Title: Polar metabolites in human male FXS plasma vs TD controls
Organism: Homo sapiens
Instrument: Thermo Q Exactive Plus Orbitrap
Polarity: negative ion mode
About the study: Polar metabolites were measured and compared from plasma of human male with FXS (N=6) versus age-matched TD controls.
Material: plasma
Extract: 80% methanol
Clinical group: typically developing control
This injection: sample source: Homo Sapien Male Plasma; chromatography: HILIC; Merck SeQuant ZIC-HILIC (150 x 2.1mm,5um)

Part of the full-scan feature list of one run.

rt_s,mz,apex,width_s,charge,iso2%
282,94.979,1.3e7,7,-,-
282,181.050,2.3e6,17,1,-
284,131.035,1.1e6,7,1,-
285,111.019,1.3e6,10,1,-
288,343.073,1.3e6,18,1,4
288,133.013,9.9e5,21,-,-
289,243.062,1.3e6,15,1,-
291,164.071,1.4e7,14,1,-
291,134.046,5.3e6,6,-,-
291,131.035,9.7e5,6,-,-
292,338.037,1.3e6,15,1,1
295,131.035,1.2e6,6,-,-
297,94.979,1.4e7,11,-,-
297,134.046,5.3e6,9,-,-
301,106.040,1.1e7,14,-,-
301,109.039,2.5e6,36,-,-
301,131.035,1.5e6,6,-,-
301,121.051,1.4e6,34,-,-
301,148.051,1.1e6,20,-,-
304,160.061,8.7e5,14,-,-
305,94.979,1.7e7,13,-,-
305,172.957,8.3e6,24,-,-
305,154.946,3.8e6,20,-,-
305,232.924,1.9e6,20,-,-
305,173.957,8.9e5,21,-,-
305,192.087,8.9e5,40,-,-
307,128.034,9.8e5,6,-,-
307,133.013,9.3e5,6,-,-
308,89.023,5.1e7,7,1,-
308,76.969,4.5e6,87,-,-
308,131.035,9.2e5,6,-,-
309,134.046,5.3e6,7,-,-
309,109.039,2.0e6,6,-,-
312,89.023,4.5e7,11,-,-
312,94.979,1.5e7,13,-,-
314,146.965,1.4e6,6,-,-
314,103.039,9.7e5,31,-,-
321,130.086,1.8e7,31,1,1
321,146.965,2.7e6,10,-,-
322,134.046,5.2e6,7,-,-
322,131.035,1.1e6,16,-,-
322,181.036,1.1e6,16,1,-
328,94.979,1.5e7,9,-,-
328,134.046,5.2e6,4,-,-
332,76.969,4.5e6,16,-,-
332,131.035,1.3e6,7,-,-
332,130.040,9.4e5,6,-,-
335,237.091,2.4e6,17,1,-
337,128.034,2.9e7,16,1,-
338,94.979,1.9e7,14,-,-
338,134.046,5.5e6,10,-,-
338,83.024,2.3e6,19,-,-
338,302.001,2.2e6,15,-,-
338,131.090,8.9e5,13,-,-
340,109.039,2.6e6,16,1,-
341,131.035,1.7e6,7,1,-
341,118.040,1.6e6,7,-,-
341,130.040,1.3e6,7,-,-
341,120.056,1.3e6,10,-,-
341,133.051,1.1e6,13,-,-
341,148.051,1.0e6,23,1,-
341,90.008,9.3e5,24,-,-
341,105.045,9.1e5,24,1,-
342,76.969,5.0e6,10,-,-
342,133.013,1.0e6,36,-,-
345,134.046,5.8e6,7,-,-
345,148.043,3.5e6,9,-,-
345,237.124,1.0e6,103,-,-
345,322.009,9.0e5,14,1,11
348,203.082,1.0e7,16,1,-
348,377.048,1.4e6,11,1,8
348,95.979,1.1e6,33,-,-
349,94.979,2.0e7,11,-,-
349,109.039,2.0e6,7,-,-
349,131.035,1.5e6,9,-,-
351,134.046,5.7e6,10,-,-
351,144.029,9.6e5,14,1,-
355,76.969,5.5e6,7,-,-
355,131.035,1.2e6,4,-,-
357,124.990,6.7e6,14,1,5
357,146.045,1.9e6,16,1,-
359,109.039,1.6e6,9,-,-
359,189.040,1.3e6,14,1,-
362,154.946,4.6e6,24,-,-
364,94.979,2.1e7,13,-,-
364,130.086,1.6e6,4,-,-
364,133.013,1.4e6,24,-,-
365,76.969,5.7e6,11,-,-
367,154.946,5.1e6,13,-,-
367,155.045,2.1e6,14,1,-
367,325.184,8.3e5,91,-,-
368,101.023,1.7e6,21,1,-
368,113.023,1.4e6,29,1,-
368,131.034,1.0e6,16,-,-
368,311.169,9.9e5,86,-,-
368,223.028,2.6e6,16,1,-
369,163.060,3.5e7,14,1,1
370,327.130,1.9e6,10,1,3
371,109.039,1.8e6,7,-,-
373,243.062,4.8e6,15,1,-
374,75.007,9.4e5,342,-,-
375,106.040,1.0e7,11,-,-
375,132.056,2.8e6,11,-,-
375,109.039,2.7e6,9,-,-
375,83.024,2.3e6,9,-,-
375,91.029,1.5e6,9,-,-
375,131.035,1.4e6,4,-,-
375,121.051,1.4e6,11,-,-
375,122.035,1.1e6,9,-,-
375,157.051,1.1e6,10,-,-
375,133.051,1.1e6,9,-,-
375,136.051,1.0e6,9,-,-
377,133.013,1.6e6,10,1,12
378,76.969,6.0e6,7,-,-
381,151.025,1.7e6,14,1,-
382,76.969,6.5e6,4,-,-
382,128.034,1.2e6,36,-,-
384,94.979,2.3e7,19,-,-
384,134.046,6.1e6,9,-,-
387,116.070,2.2e7,16,1,1
387,109.039,2.0e6,10,1,-
387,95.979,1.2e6,21,-,-
387,91.029,1.1e6,23,1,-
387,128.071,1.0e6,14,-,-
387,133.051,9.1e5,9,-,-
388,131.035,1.3e6,13,-,-
392,152.001,9.1e5,44,-,-
392,310.902,9.0e5,51,-,-
394,76.969,6.7e6,13,-,-
394,134.046,6.1e6,4,-,-
394,95.979,1.2e6,11,-,-
395,94.979,2.4e7,13,-,-
395,154.946,6.2e6,7,-,-
397,109.039,1.9e6,7,-,-
401,131.035,9.4e5,6,-,-
404,114.055,1.5e7,14,-,-
404,76.969,7.0e6,6,-,-
404,179.055,2.2e6,20,1,-
404,192.087,1.8e6,30,1,-
404,105.018,1.2e6,16,-,-
405,94.979,2.5e7,16,-,-
405,149.044,1.7e6,16,-,-
405,96.976,8.9e5,39,-,-
407,180.066,1.1e7,14,1,-
407,168.077,7.4e6,14,1,1
407,342.043,1.4e6,12,1,6
407,354.032,1.7e6,13,1,6
409,232.028,1.4e6,15,1,-
411,109.039,1.9e6,11,-,-
411,95.979,1.3e6,7,-,-
411,96.976,9.5e5,21,-,-
411,170.996,8.5e5,100,-,-
414,154.946,6.1e6,10,-,-
415,76.969,6.8e6,28,-,-
415,128.034,1.2e6,13,-,-
415,91.029,1.1e6,13,-,-
415,130.086,8.6e5,33,-,-
415,131.034,8.4e5,11,-,-
417,172.957,1.5e7,80,-,-
417,232.924,3.4e6,77,-,-
417,161.045,3.0e6,33,-,-
417,133.013,1.8e6,43,-,-
417,173.957,1.5e6,80,-,-
417,292.892,1.4e6,18,-,-
417,174.954,1.1e6,77,-,-
418,94.979,2.5e7,10,-,-
418,95.979,1.3e6,7,-,-
419,109.039,1.1e6,6,-,-
424,132.056,2.3e6,23,-,-
425,134.046,5.9e6,14,-,-
425,91.029,1.1e6,10,-,-
425,75.007,9.3e5,31,-,-
425,131.035,9.2e5,6,-,-
427,94.979,2.4e7,7,-,-
427,135.029,1.4e7,11,1,-
427,133.013,2.3e6,16,1,-
429,78.917,1.9e6,4,-,-
429,168.017,1.1e6,26,-,-
430,335.050,1.8e7,12,1,1
431,167.020,7.4e7,14,1,1
431,94.979,2.4e7,10,-,-
431,80.915,4.8e6,6,-,-
431,95.979,1.3e6,10,-,-
432,78.917,5.5e6,4,-,-
432,109.039,2.6e6,6,-,-
434,106.040,1.1e7,6,1,3
434,132.056,3.3e6,10,-,-
434,145.051,2.6e6,16,-,-
434,131.035,1.4e6,10,-,-
434,118.040,1.3e6,16,-,-
434,157.051,1.2e6,16,-,-
434,148.051,1.1e6,16,-,-
434,134.035,1.1e6,14,-,-
434,171.067,1.0e6,16,-,-
434,122.035,1.0e6,9,-,-
434,92.024,9.9e5,9,-,-
434,130.040,9.3e5,16,-,-
434,159.067,9.3e5,16,-,-
434,357.031,9.2e5,12,1,2
434,136.050,8.9e5,16,-,-
434,105.045,8.5e5,16,-,-
435,168.835,3.2e6,4,-,-
435,254.882,1.4e6,18,-,-
437,78.917,6.7e6,4,-,-
437,252.884,1.2e6,18,-,-
438,76.969,5.5e6,14,-,-
438,264.726,1.1e6,9,-,-
438,256.735,1.5e6,9,-,-
439,94.979,2.0e7,19,-,-
439,214.783,1.2e7,10,1,99
439,106.040,6.8e6,7,-,-
439,218.778,5.5e6,10,-,-
439,258.733,4.1e6,7,1,-
439,132.056,2.1e6,11,-,-
440,260.730,4.6e6,7,1,58
440,304.680,2.4e6,8,1,76
440,302.683,1.7e6,8,1,-
441,212.785,6.0e6,10,-,-
441,220.776,1.7e6,9,-,-
441,308.676,8.7e5,6,1,24
442,80.915,8.1e6,13,-,-
442,134.046,6.3e6,6,-,-
444,167.020,4.9e7,13,-,-
444,170.832,4.0e7,13,1,81
444,168.835,2.5e7,11,-,-
444,174.828,1.1e7,10,-,-
444,135.029,5.2e6,10,1,-
444,176.825,3.0e6,11,-,-
444,133.013,1.8e6,7,-,-
444,246.947,1.1e6,13,1,109
444,149.044,9.1e5,10,-,-
445,260.998,1.1e6,7,-,-
445,92.927,8.6e5,7,-,-
445,262.996,1.1e6,7,-,-
446,128.891,8.6e5,6,-,-
446,133.051,8.5e5,6,-,-
448,215.067,1.1e6,10,-,-
448,233.078,1.1e6,9,1,-
448,192.087,9.4e5,16,-,-
449,165.040,1.3e6,13,-,-
450,312.909,1.1e6,10,1,42
451,232.924,4.6e6,9,-,-
451,286.912,3.7e6,9,-,-
451,285.046,3.7e6,9,1,3
451,96.968,2.1e6,14,-,-
451,288.909,1.6e6,9,-,-
451,209.934,1.1e6,14,1,43
451,406.903,1.1e6,10,1,13
451,258.921,1.0e6,10,-,-
452,217.048,2.6e7,13,1,33
452,208.934,1.1e7,14,-,-
452,181.071,5.1e6,13,1,-
452,210.931,4.4e6,16,-,-
452,130.888,2.7e6,10,1,42
452,128.891,2.3e6,9,1,-
452,94.924,1.2e6,10,-,-
452,330.919,1.0e6,10,1,-
452,284.049,9.6e5,10,-,-
454,128.034,2.9e6,24,-,-
454,117.018,2.3e6,21,1,-
455,133.013,2.1e6,13,-,-
456,195.810,1.2e6,23,-,-
456,160.841,1.1e6,23,-,-
456,162.838,1.1e6,23,-,-
458,109.039,1.7e6,7,1,-
458,197.807,1.6e6,23,-,-
458,75.007,9.3e5,24,-,-
459,106.040,8.1e6,10,1,-
459,132.056,1.9e6,10,1,-
459,83.024,1.8e6,6,-,-
459,145.051,1.6e6,9,-,-
459,95.979,1.2e6,17,-,-
459,148.051,9.3e5,10,-,-
459,136.051,8.5e5,9,-,-
459,92.024,8.4e5,9,-,-
459,122.035,8.2e5,9,-,-
464,215.032,3.9e7,21,1,35
464,161.045,5.0e6,44,-,-
464,293.010,1.2e6,10,1,37
464,143.034,8.5e5,11,-,-
465,154.061,8.7e6,4,-,-
465,91.029,1.1e6,9,-,-
465,118.040,1.0e6,6,-,-
465,157.051,9.8e5,10,-,-
468,107.035,4.6e6,10,-,-
468,95.979,1.3e6,9,-,-
468,74.023,1.1e6,9,-,-
469,118.050,1.4e7,13,1,-
469,133.013,1.1e6,9,-,-
470,298.114,3.3e6,12,1,3
472,94.979,2.6e7,10,-,-
472,76.969,7.0e6,21,-,-
472,113.023,4.2e6,14,-,-
472,101.023,2.7e6,14,-,-
472,96.976,1.0e6,9,-,-
474,154.061,4.9e7,14,1,1
474,134.046,6.3e6,9,-,-
474,88.039,4.5e6,6,-,-
474,165.039,2.9e6,13,1,-
474,160.081,2.1e6,13,-,-
474,93.044,1.1e6,10,-,-
475,143.034,1.3e6,11,-,-
475,133.013,1.1e6,6,-,-
475,334.126,9.5e5,13,-,-
476,154.946,1.2e6,24,-,-
478,88.039,1.1e7,11,1,-
478,101.023,3.1e6,6,-,-
478,71.012,3.1e6,17,-,-
478,130.050,1.5e6,13,1,-
479,172.957,2.8e6,28,-,-
479,130.061,1.1e6,11,-,-
479,75.007,8.7e5,11,-,-
481,88.039,1.1e7,6,1,-
481,85.028,2.1e6,27,-,-
481,87.007,1.1e6,21,-,-
481,119.034,9.9e5,6,-,-
481,366.109,3.9e6,13,-,-
482,94.979,2.3e7,6,-,-
482,367.105,1.6e7,13,1,3
482,179.055,4.1e6,20,1,-
482,192.087,2.1e6,26,1,-
482,109.039,1.6e6,7,-,-
482,307.115,1.2e6,12,-,-
484,161.045,7.2e6,34,1,-
484,113.023,6.8e6,14,1,-
484,89.023,5.2e6,46,-,-
484,101.023,4.2e6,14,1,-
484,131.034,1.9e6,30,1,-
484,143.034,1.7e6,14,-,-
484,133.013,1.5e6,11,1,-
484,126.002,1.4e6,4,-,-
484,96.976,1.2e6,6,-,-
484,547.169,8.9e5,13,1,-
484,112.050,8.3e5,16,-,-
485,94.979,3.0e7,10,-,-
485,134.046,6.1e6,11,-,-
485,361.008,1.2e6,16,-,-
485,237.124,9.6e5,37,-,-
488,195.050,6.7e6,17,1,-
488,127.050,6.7e6,9,-,-
488,79.956,2.0e6,7,-,-
488,325.125,3.8e6,13,-,-
489,91.029,8.5e5,6,-,-
491,124.006,8.1e7,16,1,5
491,145.061,7.5e7,16,1,1
491,94.979,2.9e7,18,-,-
491,165.018,1.2e6,14,1,-
492,127.050,6.7e6,9,1,-
492,132.056,2.1e6,16,-,-
492,271.004,1.2e6,11,1,11
492,96.976,1.0e6,9,-,-
493,128.034,7.9e6,18,1,11
493,106.040,6.7e6,11,-,-
493,134.046,5.9e6,7,-,-
493,107.035,4.8e6,13,-,-
493,145.051,1.8e6,6,-,-
493,121.051,9.1e5,13,-,-
493,82.028,8.9e5,11,-,-
493,148.050,8.3e5,10,-,-
495,273.008,8.3e5,13,1,5
497,319.027,1.1e6,17,-,-
498,131.045,3.9e6,10,1,10
498,95.979,1.8e6,14,-,-
498,487.179,1.4e6,7,1,4
498,113.034,8.2e5,10,-,-
498,466.124,7.0e6,7,1,3
499,76.969,8.1e6,6,-,-
499,96.976,1.2e6,4,-,-
499,164.011,9.4e5,4,-,-
499,557.184,1.8e6,4,1,6
501,215.067,3.7e7,7,1,1
501,133.013,2.3e6,17,1,-
501,341.109,2.1e6,11,1,-
501,132.029,1.2e6,13,-,-
501,152.001,9.4e5,16,-,-
501,188.056,8.6e5,9,-,-
501,311.169,1.2e6,7,1,5
501,315.042,1.2e6,6,1,-
501,325.184,1.1e6,6,1,-
505,96.976,8.5e5,16,-,-
505,344.006,1.6e6,13,1,-
506,88.039,1.0e6,6,-,-
508,156.022,2.5e6,6,-,-
508,90.970,2.3e6,8,-,-
510,164.011,1.3e8,7,1,2
510,291.070,1.8e6,18,-,-
510,273.073,1.7e6,18,-,-
512,721.070,3.8e6,13,1,10
512,284.033,2.4e6,11,1,-
512,989.107,2.2e6,10,1,-
512,73.231,1.7e6,10,-,-
512,824.089,1.4e6,7,2,-
512,145.037,1.1e6,14,-,-
512,311.020,9.7e5,12,-,-
512,486.061,8.8e5,9,1,-
512,329.030,2.7e8,13,1,2
512,291.084,2.7e8,17,1,2
512,659.069,6.3e7,10,1,6
512,494.050,9.3e6,8,2,-
512,333.023,6.1e6,13,1,-
